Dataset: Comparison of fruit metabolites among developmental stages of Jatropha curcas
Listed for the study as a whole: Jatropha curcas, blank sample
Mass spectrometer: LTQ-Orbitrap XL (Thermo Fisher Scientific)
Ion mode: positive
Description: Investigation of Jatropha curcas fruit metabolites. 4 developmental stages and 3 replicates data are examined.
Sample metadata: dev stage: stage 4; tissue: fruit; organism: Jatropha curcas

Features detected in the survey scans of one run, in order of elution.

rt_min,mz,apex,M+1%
17.20,199.248,4.5e4,-
17.23,231.170,1.7e5,-
17.23,188.075,1.2e5,-
17.23,321.066,9.4e4,-
17.23,130.065,8.9e4,-
17.23,1005.169,7.2e4,37
17.23,167.013,6.8e4,-
17.23,143.072,5.7e4,-
17.23,595.374,5.6e4,-
17.23,146.060,4.8e4,-
17.23,159.092,4.7e4,-
17.23,1305.788,4.5e4,85
17.26,476.260,2.2e5,19
17.26,649.297,2.1e5,35
17.26,205.087,1.9e5,-
17.26,188.074,1.1e5,-
17.26,206.104,9.3e4,-
17.26,221.092,5.9e4,-
17.26,283.119,5.6e4,-
17.26,424.174,5.1e4,43
17.26,263.143,4.8e4,-
17.29,188.068,2.1e5,18
17.29,265.144,1.5e5,-
17.29,851.236,9.3e4,-
17.29,742.213,5.5e4,-
17.31,803.288,3.5e5,39
17.31,328.233,3.1e5,14
17.31,689.183,1.9e5,37
17.31,300.202,1.6e5,-
17.31,283.175,9.4e4,-
17.31,462.234,6.3e4,-
17.34,616.224,3.9e5,32
17.34,437.144,2.4e5,21
17.34,235.175,5.5e4,-
17.34,597.181,5.2e4,-
17.34,431.287,4.8e4,-
17.34,887.261,4.8e4,-
17.34,623.156,4.5e4,-
17.34,299.076,4.5e4,-
17.37,502.119,3.0e5,22
17.37,315.071,2.7e5,14
17.37,467.082,9.9e4,-
17.37,485.093,8.8e4,-
17.37,333.082,7.2e4,-
17.37,381.152,5.4e4,-
17.37,656.182,5.0e4,-
17.37,621.145,4.6e4,-
17.40,204.087,1.7e5,-
17.40,677.208,1.5e5,38
17.40,281.113,1.3e5,-
17.40,470.184,1.0e5,-
17.40,694.234,7.2e4,-
17.43,269.102,1.8e5,-
17.43,959.100,1.6e5,48
17.43,743.203,1.5e5,36
17.43,1146.147,5.5e4,-
17.46,534.546,6.8e4,38
17.46,300.192,6.2e4,-
17.46,1099.487,5.3e4,102
17.49,331.102,4.4e5,13
17.49,556.148,4.1e5,26
17.49,1301.335,1.0e5,83
17.49,329.565,9.6e4,24
17.49,649.113,8.3e4,21
17.49,1013.272,6.8e4,64
17.49,399.203,6.8e4,-
17.49,1157.293,6.1e4,-
17.49,601.132,5.0e4,-
17.49,422.166,4.9e4,-
17.49,225.076,4.8e4,-
17.49,617.105,4.6e4,-
17.52,1006.137,4.8e5,48
17.52,1011.092,4.4e4,60
17.52,1013.068,4.4e4,34
17.55,236.059,1.1e5,-
17.55,346.150,5.5e4,-
17.55,295.102,5.1e4,-
17.58,273.076,3.0e5,14
17.58,1258.158,2.9e5,48
17.58,398.202,2.4e5,-
17.58,417.118,1.5e5,-
17.58,278.113,9.9e4,-
17.58,505.092,8.5e4,-
17.62,440.191,5.3e4,-
17.62,163.075,4.8e4,-
17.62,235.169,4.3e4,-
17.65,659.197,6.6e4,-
17.65,349.107,6.2e4,-
17.65,202.565,5.2e4,-
17.68,325.149,3.6e5,13
17.68,395.113,2.0e5,-
17.68,117.091,1.1e5,-
17.68,275.121,1.0e5,-
17.68,347.131,9.5e4,-
17.68,1152.346,9.1e4,46
17.68,370.207,9.1e4,-
17.68,442.758,8.5e4,36
17.68,436.342,6.2e4,-
17.68,283.063,6.2e4,-
17.68,363.105,5.9e4,-
17.68,358.197,4.6e4,-
17.68,1117.309,4.5e4,-
17.72,395.723,1.8e5,-
17.72,527.294,9.0e4,62
17.72,385.113,5.9e4,-
17.72,235.175,5.5e4,-
17.75,977.110,2.1e5,46
17.75,611.161,1.4e5,33
17.75,395.973,1.2e5,-
17.75,1164.159,8.5e4,63
17.78,817.073,3.1e5,35
17.78,1004.121,2.8e5,50
17.78,320.124,2.7e5,-
17.81,127.039,2.5e5,-
17.81,1155.277,8.8e4,69
17.81,257.138,8.5e4,-
17.81,419.191,6.0e4,-
17.81,436.218,5.2e4,-
17.81,265.155,4.7e4,-
17.81,215.013,4.4e4,-
17.84,639.083,3.1e5,33
17.84,799.062,2.8e5,38
17.84,467.118,1.6e5,25
17.84,305.065,1.2e5,-
17.84,430.208,1.1e5,-
17.84,421.235,9.6e4,44
17.84,235.175,6.7e4,-
17.84,879.068,5.4e4,-
17.84,699.140,5.2e4,-
17.88,205.133,1.5e5,-
17.88,983.063,1.3e5,59
17.88,391.161,1.1e5,-
17.88,415.160,6.3e4,-
17.88,1170.111,6.3e4,57
17.88,450.197,4.7e4,-
17.91,130.008,2.8e5,5
17.91,545.197,1.0e5,-
17.91,528.171,1.0e5,-
17.91,100.112,4.9e4,-
17.94,177.034,4.7e5,-
17.94,362.181,1.2e5,-
17.94,298.222,1.2e5,17
17.97,613.176,5.1e4,-
17.97,447.150,4.6e4,-
18.00,295.139,4.2e5,11
18.00,319.097,2.3e5,13
18.00,317.121,1.0e5,-
18.00,187.560,8.8e4,-
18.00,340.197,7.0e4,-
18.00,333.095,6.7e4,-
18.00,464.176,6.7e4,-
18.00,276.171,5.5e4,-
18.04,320.124,1.5e5,-
18.04,1013.272,1.3e5,56
18.04,407.239,6.3e4,-
18.04,312.144,5.3e4,-
18.07,915.110,2.4e5,41
18.07,398.202,1.6e5,-
18.07,668.109,1.5e5,29
18.07,160.076,9.6e4,-
18.07,478.192,9.2e4,-
18.07,1102.158,9.0e4,52
18.07,137.060,8.0e4,-
18.07,443.155,7.0e4,-
18.10,195.065,5.8e4,-
18.16,952.106,1.0e5,46
18.16,411.700,9.9e4,-
18.16,782.084,5.4e4,50
18.16,180.102,4.2e4,-
18.23,674.336,3.2e5,23
18.23,362.192,1.6e5,-
18.23,344.228,1.1e5,-
18.23,372.259,9.0e4,-
18.23,349.650,4.8e4,-
18.23,193.086,4.6e4,-
18.26,435.129,3.5e5,22
18.26,795.171,9.0e4,54
18.26,402.594,7.1e4,36
18.26,273.076,6.6e4,-
18.26,183.065,4.8e4,-
18.26,417.118,4.2e4,-
18.29,583.166,3.7e5,27
18.29,652.811,2.9e5,56
18.29,235.175,8.8e4,-
18.29,411.951,6.2e4,-
18.29,767.176,5.4e4,-
18.29,747.190,4.4e4,-
18.32,579.150,3.7e5,28
18.32,888.292,2.6e5,50
18.32,957.084,2.4e5,44
18.32,392.191,6.9e4,-
18.32,1144.132,5.8e4,-
18.32,941.229,4.4e4,50
18.35,436.218,3.5e5,25
18.35,443.149,1.1e5,18
18.35,183.031,7.2e4,-
18.35,403.219,6.3e4,-
18.35,464.249,5.4e4,-
18.35,565.155,5.1e4,35
18.35,213.112,4.7e4,-
